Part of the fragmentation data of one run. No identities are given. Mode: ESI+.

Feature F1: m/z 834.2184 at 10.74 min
223.0640 (8), 281.0502 (43), 297.0849 (7), 355.0511 (5), 355.0713 (33), 355.0873 (5), 357.0980 (5), 371.0945 (58), 371.1186 (5), 429.0840 (27), 445.1133 (29), 735.6511 (100), 766.5057 (16), 834.2096 (84)

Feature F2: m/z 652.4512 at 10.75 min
230.2535 (17), 467.2273 (18), 523.3064 (81), 523.4774 (42), 579.3217 (21), 579.3509 (75), 617.4803 (28), 634.5906 (18), 634.6074 (21), 634.6365 (68), 635.3816 (14), 635.4312 (100), 635.4549 (14), 635.5543 (22)

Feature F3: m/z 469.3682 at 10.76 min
203.0726 (13), 469.3651 (100)

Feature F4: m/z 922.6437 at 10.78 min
127.0396 (9), 145.0511 (10), 225.2240 (13), 265.2520 (10), 311.2549 (21), 313.2663 (25), 369.2634 (79), 387.2762 (100), 549.4753 (18), 549.5095 (12), 725.5507 (22), 743.5547 (16), 773.5681 (11), 922.6355 (97)

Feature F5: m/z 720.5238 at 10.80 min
184.0734 (12), 384.3195 (11), 384.3403 (6), 385.3316 (36), 386.3371 (17), 402.3557 (17), 403.3509 (11), 403.3710 (19), 665.5861 (12), 666.6122 (6), 667.5672 (20), 667.6048 (100), 685.6085 (35), 703.6272 (44)

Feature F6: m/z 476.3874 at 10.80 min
435.3575 (100), 435.3920 (5), 459.2906 (11)

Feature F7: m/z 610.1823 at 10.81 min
73.0480 (9), 147.0654 (8), 221.0848 (26), 266.9993 (32), 281.0513 (28), 326.9659 (5), 355.0695 (100), 400.9849 (14), 415.0329 (6), 610.1821 (52)

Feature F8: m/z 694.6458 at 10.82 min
221.0904 (9), 266.9997 (28), 281.0535 (6), 326.9691 (5), 355.0699 (8), 395.3707 (5), 400.9836 (10), 413.3764 (100), 676.6307 (5), 676.6811 (17)

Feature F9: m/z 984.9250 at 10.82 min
384.3267 (13), 385.3296 (11), 401.3518 (20), 402.3557 (13), 665.5980 (28), 666.5984 (100), 667.6041 (12), 683.6112 (4), 684.6103 (13), 948.8528 (13), 966.8660 (31)

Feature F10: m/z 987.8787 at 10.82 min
384.3279 (39), 385.3274 (38), 401.3522 (35), 402.3536 (30), 403.3578 (4), 665.5938 (35), 666.5992 (100), 667.6023 (11), 668.6036 (20), 669.6165 (5), 948.8532 (4), 969.8999 (5), 984.8770 (6), 987.8843 (57)

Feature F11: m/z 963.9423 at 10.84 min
364.3587 (4), 381.3853 (13), 645.6284 (100), 663.6401 (25), 927.8826 (10), 945.8964 (28)

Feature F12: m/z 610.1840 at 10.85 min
73.0485 (13), 147.0658 (12), 221.0844 (38), 266.9987 (40), 281.0506 (37), 326.9651 (10), 355.0682 (100), 356.0649 (8), 400.9835 (23), 415.0355 (11), 610.1788 (39)

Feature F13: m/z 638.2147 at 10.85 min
46.0696 (28), 73.0496 (5), 117.1387 (8), 135.1094 (7), 381.3929 (5), 382.3914 (29), 615.1331 (9), 620.5749 (37), 620.6143 (100), 638.2219 (47)

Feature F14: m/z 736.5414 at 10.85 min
74.0993 (67), 551.3296 (5), 607.3760 (5), 663.4396 (10), 736.5464 (100)

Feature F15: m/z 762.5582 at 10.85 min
100.0761 (1), 100.1133 (28), 495.2669 (8), 551.3215 (6), 551.3489 (3), 607.3870 (14), 663.4490 (22), 666.6032 (2), 667.5958 (3), 686.4583 (1), 727.5761 (2), 745.3889 (6), 762.5563 (100)

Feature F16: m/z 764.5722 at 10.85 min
102.1288 (100), 495.2670 (7), 551.3270 (7), 607.3832 (10), 663.4495 (29), 764.5692 (31)

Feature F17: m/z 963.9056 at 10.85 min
381.3835 (8), 645.6279 (63), 663.6362 (18), 927.8682 (4), 927.9081 (4), 945.8952 (19), 963.9018 (100)

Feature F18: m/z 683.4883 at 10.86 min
327.0780 (22), 383.1433 (43), 439.2043 (67), 495.2647 (85), 496.2668 (12), 497.2711 (25), 498.2749 (22), 551.3303 (19), 553.3346 (18), 554.3380 (24), 610.3961 (42), 647.6335 (17), 665.6008 (16), 666.4633 (100)

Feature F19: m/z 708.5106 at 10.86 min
439.2033 (13), 495.2672 (48), 551.3293 (52), 607.3914 (62), 663.4534 (100), 664.4559 (5), 685.4333 (16), 708.5123 (56)

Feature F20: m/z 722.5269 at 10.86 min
60.0836 (5), 383.1411 (4), 439.2035 (13), 495.2664 (42), 551.3267 (39), 607.3907 (47), 663.4539 (74), 722.5275 (100)

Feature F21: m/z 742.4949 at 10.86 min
80.0516 (100), 439.2034 (8), 495.2680 (34), 551.3289 (32), 607.3904 (38), 663.4535 (77), 742.4947 (72)

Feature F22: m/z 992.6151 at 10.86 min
330.1711 (10), 495.2662 (19), 551.3268 (19), 607.3823 (23), 663.4528 (100), 680.4760 (11)

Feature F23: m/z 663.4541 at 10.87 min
327.0779 (10), 383.1397 (21), 439.2003 (44), 495.2621 (97), 496.2645 (5), 551.3241 (100), 552.3285 (9), 607.3856 (70), 663.4470 (52)

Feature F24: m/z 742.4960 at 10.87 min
80.0514 (100), 439.2029 (8), 495.2673 (28), 551.3297 (35), 607.3920 (45), 663.4532 (78), 685.4338 (12), 742.4958 (63)

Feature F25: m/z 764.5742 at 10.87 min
80.0516 (8), 102.1296 (100), 439.2029 (13), 495.2688 (58), 551.2950 (6), 551.3320 (34), 607.3922 (33), 663.4552 (51), 764.5701 (38)

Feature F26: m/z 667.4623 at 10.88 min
384.3181 (17), 386.3457 (16), 441.1891 (12), 497.2672 (13), 498.2739 (38), 499.2763 (13), 553.3378 (16), 554.3632 (12), 555.3479 (23), 610.3945 (43), 611.4041 (38), 649.6343 (25), 649.6589 (25), 667.4688 (100)

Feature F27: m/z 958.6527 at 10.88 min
136.1100 (5), 251.1855 (39), 279.1808 (29), 296.2054 (100), 551.3256 (9), 607.3917 (17), 663.4447 (49), 680.4803 (4)

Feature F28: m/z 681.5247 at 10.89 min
381.3838 (5), 383.1397 (5), 384.1447 (8), 439.2031 (9), 440.2057 (39), 495.2639 (38), 496.2669 (62), 551.3259 (28), 552.3289 (75), 607.3876 (16), 608.3904 (98), 645.6241 (11), 664.4516 (100), 665.4601 (11)

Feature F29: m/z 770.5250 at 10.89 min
108.0819 (62), 327.0767 (10), 328.0796 (8), 383.1424 (27), 384.1458 (29), 439.2042 (43), 440.2097 (55), 495.2649 (40), 496.2690 (100), 551.3335 (17), 552.3262 (52), 608.4002 (22), 685.4371 (48), 686.4395 (8)

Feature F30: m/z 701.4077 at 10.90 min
355.3007 (6), 383.1377 (4), 384.3270 (46), 401.3528 (34), 439.2044 (7), 495.2651 (10), 551.3251 (5), 665.5956 (100), 683.6040 (18), 701.4067 (35)

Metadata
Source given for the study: unidentified soil organisms
Acquired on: TripleTOF 5600
Method: positive mode, TripleTOF 5600
Material: soil
Study: Nitrogen deposition soil samples
Repository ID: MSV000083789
